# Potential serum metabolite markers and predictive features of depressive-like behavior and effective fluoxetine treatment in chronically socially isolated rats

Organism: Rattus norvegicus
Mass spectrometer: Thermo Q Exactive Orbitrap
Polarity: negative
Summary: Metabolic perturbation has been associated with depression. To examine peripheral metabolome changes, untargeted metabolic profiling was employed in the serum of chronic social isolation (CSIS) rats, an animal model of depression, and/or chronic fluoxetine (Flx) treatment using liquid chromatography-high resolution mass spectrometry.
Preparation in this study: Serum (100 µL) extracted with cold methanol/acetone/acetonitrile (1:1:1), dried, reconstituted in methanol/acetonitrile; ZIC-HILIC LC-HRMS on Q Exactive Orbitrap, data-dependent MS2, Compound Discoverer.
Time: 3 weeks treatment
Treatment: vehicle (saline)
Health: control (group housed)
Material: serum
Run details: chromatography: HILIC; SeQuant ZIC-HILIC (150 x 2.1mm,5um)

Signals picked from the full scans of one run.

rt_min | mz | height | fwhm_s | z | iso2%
11.21 | 316.9479 | 6.4e7 | 42 | 1 | 2
11.21 | 248.9606 | 6.3e7 | 42 | 1 | -
11.21 | 384.9356 | 5.0e7 | 42 | 1 | 3
11.21 | 180.9740 | 4.7e7 | 42 | 1 | -
11.21 | 463.9443 | 3.1e6 | 10 | - | -
11.21 | 157.0128 | 2.9e6 | 52 | 1 | -
11.21 | 531.9314 | 2.7e6 | 10 | - | -
11.21 | 725.3747 | 1.7e6 | 33 | - | -
11.21 | 102.9579 | 1.0e6 | 39 | - | -
11.21 | 130.0521 | 6.1e5 | 16 | - | -
11.27 | 452.9231 | 4.3e7 | 42 | 1 | 3
11.27 | 520.9102 | 3.5e7 | 42 | 1 | 4
11.27 | 588.8979 | 3.2e7 | 39 | 1 | 4
11.27 | 65.4352 | 1.5e6 | 32 | - | -
11.27 | 746.3944 | 1.0e6 | 10 | - | -
11.27 | 330.9635 | 8.0e5 | 39 | - | -
11.27 | 112.9817 | 7.0e5 | 36 | - | -
11.32 | 186.0391 | 1.3e7 | 13 | - | -
11.32 | 118.0523 | 9.6e6 | 13 | 1 | -
11.32 | 390.0007 | 4.3e6 | 13 | - | -
11.32 | 322.0131 | 4.0e6 | 13 | - | -
11.32 | 457.9880 | 3.8e6 | 13 | - | -
11.32 | 254.0260 | 3.0e6 | 13 | - | -
11.32 | 593.9630 | 3.0e6 | 13 | - | -
11.32 | 525.9753 | 2.9e6 | 13 | - | -
11.32 | 661.9507 | 2.5e6 | 13 | - | -
11.32 | 797.9262 | 1.5e6 | 13 | - | -
11.32 | 727.4055 | 1.4e6 | 13 | - | -
11.32 | 761.3997 | 1.2e6 | 13 | - | -
11.32 | 631.9402 | 8.0e5 | 13 | - | -
11.32 | 88.0409 | 7.7e5 | 10 | - | -
11.32 | 678.4060 | 6.2e5 | 13 | - | -
11.38 | 250.9647 | 9.9e5 | 42 | - | -
11.38 | 112.9903 | 9.6e5 | 42 | - | -
11.38 | 112.9923 | 6.4e5 | 49 | - | -
11.43 | 198.0503 | 9.5e6 | 13 | - | -
11.43 | 130.0634 | 3.6e6 | 13 | - | -
11.43 | 402.0118 | 3.5e6 | 13 | - | -
11.43 | 334.0243 | 3.5e6 | 13 | - | -
11.43 | 469.9989 | 3.2e6 | 13 | - | -
